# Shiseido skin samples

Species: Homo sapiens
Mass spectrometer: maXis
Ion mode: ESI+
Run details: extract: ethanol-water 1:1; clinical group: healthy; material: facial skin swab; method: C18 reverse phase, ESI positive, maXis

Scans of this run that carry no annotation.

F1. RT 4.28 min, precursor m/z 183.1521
96.080   25%; 97.080   26%; 97.968   18%; 112.119   20%; 113.969   28%; 133.977   39%; 135.963   24%; 138.127   28%; 141.959   28%; 145.817   36%; 157.019   22%; 159.970   37%; 160.967   5%; 163.967   37%; 172.967   100%; 172.997   20%; 177.982   28%; 183.151   32%.

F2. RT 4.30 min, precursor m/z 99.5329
79.019   41%; 79.058   13%; 80.992   30%; 88.024   100%; 90.021   22%; 97.029   61%.

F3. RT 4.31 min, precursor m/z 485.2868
117.092   17%; 151.086   10%; 202.953   14%; 215.968   12%; 251.050   15%; 271.916   14%; 326.809   19%; 368.881   13%; 369.441   13%; 436.341   11%; 447.852   17%; 449.935   12%; 464.870   19%; 466.880   13%; 471.975   22%; 479.821   10%; 482.265   12%; 485.290   100%.

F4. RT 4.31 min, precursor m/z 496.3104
89.060   29%; 103.076   100%; 117.091   52%; 133.089   85%; 147.107   30%; 162.111   34%; 173.099   47%; 175.097   39%; 182.103   27%; 193.072   28%; 270.139   29%; 306.332   29%; 318.173   31%; 375.204   28%; 428.846   28%; 472.174   31%; 473.257   39%; 493.917   40%.

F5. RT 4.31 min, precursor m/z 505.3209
103.075   100%; 133.085   35%; 177.114   20%; 191.131   21%; 197.099   17%; 234.152   13%; 257.073   18%; 257.132   15%; 297.177   17%; 321.119   18%; 339.919   15%; 360.880   16%; 413.441   15%; 440.826   17%; 451.540   15%; 478.269   15%; 501.491   14%; 505.319   51%.

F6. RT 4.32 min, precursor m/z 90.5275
76.517   18%; 79.677   5%; 85.395   5%; 88.023   100%; 88.522   5%.

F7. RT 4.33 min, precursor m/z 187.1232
134.947   40%; 152.951   40%; 158.100   21%; 170.963   20%; 182.122   35%; 187.121   100%.

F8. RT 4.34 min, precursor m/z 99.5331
86.067   16%; 87.007   27%; 88.023   100%; 91.026   29%; 97.030   39%.

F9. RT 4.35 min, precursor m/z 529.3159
103.078   15%; 133.087   13%; 134.116   10%; 147.104   12%; 177.113   14%; 219.110   9%; 227.099   13%; 261.154   11%; 359.383   11%; 429.162   10%; 448.260   9%; 450.146   9%; 507.507   11%; 516.480   12%; 526.310   21%; 526.788   15%; 527.339   12%; 529.314   100%.

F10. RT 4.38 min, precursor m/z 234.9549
163.041   14%; 170.054   14%; 173.931   14%; 189.039   13%; 198.935   22%; 200.952   21%; 216.938   14%; 232.093   10%; 234.954   100%.

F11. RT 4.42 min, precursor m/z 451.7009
186.991   10%; 214.989   9%; 232.998   8%; 251.007   12%; 293.013   14%; 349.006   13%; 367.019   10%; 391.013   9%; 407.323   7%; 409.030   9%; 431.181   14%; 431.682   13%; 440.189   100%; 440.694   41%; 441.198   17%; 441.687   9%; 448.771   17%; 449.263   15%.

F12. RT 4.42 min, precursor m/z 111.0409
79.018   97%; 88.027   100%; 92.987   29%; 97.030   92%; 100.048   10%.

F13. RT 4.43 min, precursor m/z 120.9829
84.961   100%; 97.029   16%; 102.014   5%; 102.971   50%; 120.982   20%.

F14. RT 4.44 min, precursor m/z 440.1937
133.088   5%; 147.106   4%; 158.998   3%; 177.114   4%; 205.004   6%; 232.995   9%; 251.011   9%; 275.005   4%; 293.012   4%; 349.007   5%; 367.022   7%; 391.015   4%; 407.329   7%; 431.181   22%; 431.332   4%; 431.688   7%; 432.182   5%; 440.188   100%.

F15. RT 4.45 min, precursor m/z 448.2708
89.061   8%; 103.076   19%; 103.091   8%; 117.089   21%; 141.061   11%; 193.942   8%; 194.113   8%; 232.997   12%; 282.887   9%; 291.107   9%; 293.014   9%; 375.822   8%; 392.829   8%; 404.835   9%; 436.176   11%; 436.850   8%; 440.192   9%; 448.266   100%.

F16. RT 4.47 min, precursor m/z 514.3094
103.077   8%; 104.080   3%; 117.090   3%; 133.088   2%; 147.099   3%; 177.117   2%; 179.075   2%; 265.105   2%; 377.878   3%; 400.852   2%; 465.263   2%; 477.319   2%; 499.319   2%; 511.290   9%; 511.814   10%; 512.309   2%; 512.808   4%; 514.304   100%.

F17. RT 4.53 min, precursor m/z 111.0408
88.023   100%; 95.095   46%; 97.031   37%; 99.013   27%; 99.998   4%.

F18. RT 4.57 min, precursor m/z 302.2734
109.111   25%; 137.058   16%; 157.927   18%; 196.081   15%; 214.920   17%; 215.198   17%; 224.922   29%; 236.900   16%; 238.956   22%; 247.223   19%; 250.938   17%; 260.919   17%; 262.918   25%; 266.247   100%; 267.249   19%; 272.931   17%; 282.124   18%; 284.255   43%.

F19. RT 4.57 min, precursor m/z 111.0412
74.976   21%; 79.017   33%; 88.026   73%; 91.026   38%; 97.030   100%; 100.029   26%.

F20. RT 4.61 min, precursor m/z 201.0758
156.016   12%; 162.005   7%; 170.120   10%; 177.068   12%; 184.967   5%; 194.988   9%; 201.075   100%.

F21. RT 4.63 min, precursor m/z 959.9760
205.089   71%; 249.171   75%; 356.133   84%; 386.139   69%; 620.223   89%; 625.239   85%; 629.620   100%; 707.061   78%; 745.999   95%; 748.727   97%; 759.643   96%; 794.525   65%; 834.451   67%; 844.327   74%; 847.118   68%; 879.480   73%; 903.169   72%; 947.218   100%.

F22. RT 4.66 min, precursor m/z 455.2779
89.064   6%; 103.076   9%; 161.119   5%; 177.108   5%; 211.954   6%; 235.158   6%; 261.136   6%; 278.104   5%; 305.838   6%; 307.831   5%; 325.345   5%; 342.855   6%; 383.814   5%; 389.169   6%; 420.844   8%; 431.845   5%; 453.768   9%; 455.272   100%.

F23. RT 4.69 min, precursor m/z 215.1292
105.056   100%; 123.065   8%; 125.035   13%; 156.962   11%; 161.142   5%; 174.969   9%; 184.805   2%; 190.969   4%; 196.092   9%; 196.168   8%; 198.957   10%; 202.132   12%; 203.121   10%; 210.969   10%; 215.131   12%.

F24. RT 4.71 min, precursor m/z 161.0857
83.074   27%; 84.961   98%; 97.993   77%; 98.984   43%; 116.933   27%; 120.979   38%; 125.987   99%; 138.067   71%; 141.969   11%; 143.999   100%; 144.812   8%; 147.969   45%; 150.056   13%; 152.081   51%; 156.037   39%.

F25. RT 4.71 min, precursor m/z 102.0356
84.960   100%; 85.595   4%; 88.023   18%; 90.527   20%.

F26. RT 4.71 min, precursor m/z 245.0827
185.899   10%; 194.905   6%; 210.086   7%; 223.133   7%; 225.124   8%; 234.212   3%; 238.992   6%; 243.297   11%; 245.081   100%.

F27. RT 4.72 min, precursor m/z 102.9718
84.960   100%; 88.025   51%; 97.027   22%; 102.969   30%.

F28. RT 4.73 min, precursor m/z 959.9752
179.078   12%; 238.952   7%; 352.060   8%; 506.010   8%; 532.752   6%; 533.994   7%; 637.146   8%; 705.794   10%; 711.667   13%; 735.201   11%; 802.301   13%; 849.103   10%; 867.880   7%; 870.671   6%; 881.925   9%; 911.668   7%; 927.600   10%; 959.970   100%.

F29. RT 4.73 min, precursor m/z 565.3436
103.077   12%; 117.091   4%; 129.063   4%; 133.086   7%; 191.129   5%; 286.871   4%; 369.150   4%; 388.889   6%; 427.108   4%; 448.831   4%; 472.447   4%; 503.105   5%; 506.595   4%; 562.771   4%; 562.833   7%; 563.328   6%; 563.367   12%; 565.337   100%.

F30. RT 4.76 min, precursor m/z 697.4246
117.092   7%; 127.076   8%; 131.070   3%; 147.100   5%; 164.100   3%; 177.115   5%; 191.134   5%; 221.133   4%; 259.149   3%; 345.005   3%; 412.337   5%; 433.277   3%; 443.335   3%; 458.819   4%; 694.405   4%; 694.952   6%; 695.444   10%; 697.415   100%.

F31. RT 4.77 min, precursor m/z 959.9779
126.102   5%; 187.082   5%; 368.179   6%; 566.264   9%; 688.294   6%; 704.183   11%; 755.020   7%; 756.252   6%; 772.132   6%; 785.781   6%; 807.991   8%; 810.660   11%; 844.086   7%; 875.655   6%; 893.009   7%; 897.619   5%; 957.059   6%; 959.965   100%.

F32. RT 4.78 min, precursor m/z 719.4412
217.123   6%; 221.134   7%; 333.817   5%; 336.853   6%; 393.850   7%; 427.829   6%; 441.275   6%; 449.258   6%; 465.119   7%; 515.284   5%; 516.790   6%; 530.699   8%; 561.680   7%; 564.784   7%; 621.722   8%; 643.733   6%; 708.567   6%; 719.434   100%.

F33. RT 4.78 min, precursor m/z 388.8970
231.121   44%; 245.878   32%; 275.865   38%; 292.910   45%; 314.849   46%; 316.845   41%; 334.857   31%; 338.887   32%; 339.900   31%; 346.939   35%; 356.927   34%; 361.151   42%; 368.870   58%; 370.878   64%; 371.890   32%; 380.403   39%; 386.889   100%; 387.136   34%.

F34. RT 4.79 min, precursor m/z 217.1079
177.053   4%; 192.980   5%; 193.979   4%; 199.999   5%; 217.104   100%.

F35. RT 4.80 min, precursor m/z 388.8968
182.085   34%; 202.112   29%; 229.106   34%; 256.884   25%; 289.903   26%; 292.900   24%; 304.881   27%; 314.855   27%; 316.857   55%; 332.860   32%; 340.414   25%; 369.879   29%; 370.377   28%; 370.882   28%; 370.932   26%; 380.857   27%; 386.878   49%; 388.897   100%.

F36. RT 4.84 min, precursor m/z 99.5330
79.016   32%; 80.018   17%; 80.055   3%; 88.024   100%; 97.031   28%.

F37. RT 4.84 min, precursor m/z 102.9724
84.960   100%; 88.024   23%; 97.029   26%; 98.026   25%; 102.976   15%.

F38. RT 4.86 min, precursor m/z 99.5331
79.020   55%; 88.024   100%; 91.026   30%; 97.028   84%.

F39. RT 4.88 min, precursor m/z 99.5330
79.017   73%; 80.977   12%; 88.026   100%; 92.125   3%; 96.012   14%; 97.028   97%.

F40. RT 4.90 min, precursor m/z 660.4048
103.077   6%; 117.092   4%; 131.110   2%; 133.086   4%; 147.100   4%; 158.094   1%; 161.123   2%; 177.056   1%; 183.106   2%; 184.120   1%; 447.260   2%; 545.796   2%; 657.394   3%; 657.933   6%; 658.075   2%; 658.379   3%; 658.422   5%; 660.396   100%.

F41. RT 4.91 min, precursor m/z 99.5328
79.020   28%; 87.005   16%; 88.023   48%; 88.098   5%; 90.020   3%; 97.008   10%; 97.029   100%.

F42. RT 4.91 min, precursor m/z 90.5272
79.018   95%; 81.270   13%; 88.027   100%; 90.528   63%.

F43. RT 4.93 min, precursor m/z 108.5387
86.009   36%; 88.151   5%; 94.957   7%; 97.034   35%; 98.510   71%; 99.531   100%.

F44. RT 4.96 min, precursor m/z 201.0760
176.985   4%; 181.991   6%; 184.968   7%; 193.943   3%; 201.073   100%.

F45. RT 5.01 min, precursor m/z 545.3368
238.929   10%; 252.085   9%; 293.864   8%; 307.117   14%; 341.864   13%; 367.061   8%; 386.819   11%; 398.852   11%; 409.992   10%; 420.333   11%; 449.360   10%; 467.815   8%; 487.330   25%; 488.327   9%; 509.878   8%; 511.817   10%; 536.751   10%; 545.330   100%.

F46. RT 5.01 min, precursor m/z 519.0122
177.115   15%; 224.138   12%; 240.138   16%; 257.068   13%; 305.143   12%; 339.796   16%; 345.339   17%; 395.479   16%; 427.841   16%; 438.243   13%; 459.851   13%; 460.488   12%; 477.282   13%; 498.480   16%; 501.454   16%; 507.499   100%; 516.497   19%; 517.316   17%.

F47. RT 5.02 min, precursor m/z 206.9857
134.939   28%; 170.969   41%; 171.962   38%; 175.959   24%; 184.964   88%; 186.233   9%; 188.973   65%; 196.114   49%; 206.984   100%.

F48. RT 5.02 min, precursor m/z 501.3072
103.076   100%; 157.105   55%; 175.107   68%; 177.116   53%; 263.877   61%; 338.898   70%; 341.853   57%; 354.296   70%; 374.281   50%; 374.861   54%; 406.819   50%; 446.854   82%; 483.252   76%; 488.805   51%; 490.913   65%; 493.872   60%; 498.265   87%; 498.492   99%.

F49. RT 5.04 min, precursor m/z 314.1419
97.107   63%; 134.090   83%; 217.075   62%; 223.875   55%; 231.051   54%; 248.875   69%; 258.899   91%; 260.894   50%; 267.187   45%; 273.184   68%; 276.905   56%; 278.897   70%; 285.091   68%; 286.127   88%; 293.083   78%; 295.912   100%; 296.893   51%; 296.924   80%.

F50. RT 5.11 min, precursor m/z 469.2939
89.062   5%; 103.076   3%; 117.095   7%; 133.086   5%; 147.100   5%; 184.117   3%; 306.887   3%; 307.213   3%; 336.351   4%; 368.861   3%; 375.224   4%; 402.251   3%; 410.807   3%; 424.835   3%; 450.325   3%; 466.278   8%; 466.779   9%; 469.289   100%.

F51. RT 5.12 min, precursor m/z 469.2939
103.076   3%; 104.081   3%; 147.101   4%; 161.118   4%; 179.130   3%; 199.096   3%; 209.125   3%; 221.137   4%; 260.160   5%; 269.148   3%; 285.173   7%; 335.173   3%; 341.996   3%; 443.942   3%; 447.921   3%; 466.275   7%; 467.280   11%; 469.292   100%.

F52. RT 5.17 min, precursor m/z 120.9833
79.017   6%; 84.960   100%; 88.024   7%; 102.972   41%; 103.974   6%; 120.983   51%.

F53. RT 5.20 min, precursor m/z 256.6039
98.973   11%; 107.089   17%; 135.079   41%; 136.089   11%; 156.047   14%; 169.051   40%; 170.058   12%; 173.013   12%; 209.033   20%; 218.932   14%; 221.032   11%; 228.085   12%; 228.814   12%; 236.087   63%; 239.151   31%; 245.093   79%; 251.056   15%; 254.100   100%.

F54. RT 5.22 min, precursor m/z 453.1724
103.077   21%; 117.093   18%; 161.117   14%; 165.100   15%; 177.112   18%; 197.093   10%; 213.121   13%; 213.161   15%; 224.109   12%; 280.927   13%; 311.885   11%; 332.158   10%; 366.872   10%; 367.021   13%; 393.169   12%; 401.293   14%; 435.846   10%; 453.173   100%.

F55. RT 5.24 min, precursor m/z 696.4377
103.076   4%; 117.092   4%; 133.086   4%; 143.106   2%; 147.104   3%; 162.126   2%; 191.124   3%; 488.799   2%; 639.397   2%; 642.380   2%; 662.331   2%; 676.386   2%; 693.427   5%; 693.910   4%; 693.942   4%; 694.453   5%; 694.930   3%; 696.429   100%.

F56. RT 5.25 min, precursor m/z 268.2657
126.985   11%; 130.948   9%; 193.040   8%; 194.904   33%; 211.208   10%; 212.913   8%; 213.918   17%; 222.951   9%; 232.931   6%; 233.899   4%; 243.918   11%; 248.938   8%; 249.141   9%; 249.945   9%; 250.008   14%; 252.953   7%; 264.872   4%; 268.263   100%.

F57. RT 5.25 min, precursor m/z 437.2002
171.035   36%; 177.094   36%; 191.105   37%; 195.043   37%; 247.077   32%; 275.111   52%; 287.129   31%; 291.126   32%; 312.016   33%; 314.880   33%; 319.178   41%; 322.887   47%; 340.890   40%; 349.896   32%; 389.866   39%; 427.706   33%; 435.279   50%; 437.195   100%.

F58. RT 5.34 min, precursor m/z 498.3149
101.059   4%; 103.074   9%; 104.079   3%; 117.093   5%; 131.108   2%; 161.120   4%; 177.117   2%; 194.119   2%; 213.095   3%; 216.134   2%; 260.177   3%; 310.185   3%; 325.840   3%; 387.859   2%; 455.489   3%; 495.299   4%; 496.339   2%; 498.308   100%.

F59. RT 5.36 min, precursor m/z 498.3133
101.061   3%; 103.076   7%; 117.094   7%; 133.087   6%; 141.088   3%; 147.102   4%; 162.922   4%; 187.115   6%; 188.142   4%; 240.133   4%; 275.866   4%; 285.067   4%; 367.253   4%; 397.221   3%; 407.794   4%; 495.307   4%; 495.820   6%; 498.309   100%.

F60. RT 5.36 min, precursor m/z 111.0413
88.026   100%; 89.006   8%; 97.029   87%; 100.026   23%.

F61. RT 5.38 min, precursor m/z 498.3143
103.086   9%; 133.083   9%; 138.102   5%; 177.113   13%; 186.997   6%; 206.889   5%; 209.149   5%; 213.054   5%; 221.122   5%; 248.937   5%; 264.178   5%; 319.205   6%; 416.677   5%; 453.847   6%; 495.306   12%; 495.602   6%; 496.299   8%; 498.310   100%.

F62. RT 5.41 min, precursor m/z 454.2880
103.079   66%; 117.088   46%; 118.095   46%; 147.101   100%; 191.127   88%; 193.946   49%; 260.160   64%; 305.837   50%; 369.870   51%; 391.200   50%; 393.226   56%; 396.956   67%; 399.361   55%; 432.269   47%; 450.966   66%; 451.767   80%; 452.296   53%; 452.782   54%.

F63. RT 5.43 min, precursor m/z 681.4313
89.062   32%; 101.062   24%; 103.078   37%; 133.085   37%; 147.100   39%; 148.112   23%; 161.110   28%; 177.109   34%; 180.104   26%; 199.093   39%; 489.473   31%; 495.831   33%; 569.751   29%; 573.784   23%; 645.445   23%; 678.426   33%; 678.941   100%; 679.425   47%.

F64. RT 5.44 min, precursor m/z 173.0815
115.007   25%; 115.970   19%; 133.980   21%; 142.971   26%; 144.969   31%; 145.090   27%; 150.015   46%; 154.984   25%; 163.962   9%; 168.024   15%; 173.079   100%.

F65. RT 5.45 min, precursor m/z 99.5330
74.977   6%; 79.018   19%; 88.025   13%; 91.004   3%; 91.043   2%; 97.030   100%.

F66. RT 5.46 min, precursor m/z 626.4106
101.056   12%; 103.076   100%; 117.090   47%; 129.091   23%; 131.108   16%; 147.100   34%; 161.116   25%; 205.142   14%; 206.144   23%; 223.158   17%; 238.147   12%; 249.164   16%; 333.221   14%; 346.878   13%; 347.201   12%; 594.375   16%; 624.361   18%; 624.852   15%.

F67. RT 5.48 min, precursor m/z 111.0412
77.013   42%; 90.005   66%; 91.031   73%; 92.948   32%; 97.028   100%.

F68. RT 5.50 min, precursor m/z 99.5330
79.017   31%; 82.022   7%; 87.987   14%; 88.023   100%; 90.888   4%; 97.028   70%.

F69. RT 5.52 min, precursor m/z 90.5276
79.020   68%; 87.987   5%; 88.025   100%; 90.527   23%.

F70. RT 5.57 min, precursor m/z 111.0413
87.006   8%; 88.003   10%; 88.023   67%; 92.941   9%; 93.869   3%; 96.031   6%; 97.028   100%; 99.014   31%; 105.015   10%; 106.034   11%; 107.080   2%; 109.038   12%.

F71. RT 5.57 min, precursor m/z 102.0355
79.019   89%; 84.012   22%; 84.958   27%; 84.987   16%; 88.023   100%; 97.029   38%; 98.070   7%; 100.027   31%.

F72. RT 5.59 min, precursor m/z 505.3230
103.078   8%; 117.091   20%; 161.118   14%; 189.100   6%; 236.171   10%; 253.139   7%; 268.263   35%; 269.266   12%; 284.223   6%; 311.877   7%; 314.844   6%; 343.214   6%; 387.241   7%; 502.308   16%; 502.800   8%; 503.340   9%; 503.419   37%; 505.318   100%.

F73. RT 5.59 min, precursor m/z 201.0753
159.944   12%; 164.924   8%; 166.931   13%; 176.976   9%; 177.983   9%; 183.972   8%; 186.970   11%; 191.940   6%; 201.073   100%.

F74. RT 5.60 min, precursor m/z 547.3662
103.076   43%; 117.093   81%; 131.109   95%; 134.091   52%; 145.124   42%; 179.116   40%; 241.137   40%; 253.921   40%; 265.158   41%; 331.891   43%; 379.881   43%; 381.890   42%; 394.289   43%; 413.906   40%; 516.809   45%; 520.830   43%; 520.942   42%; 545.312   100%.
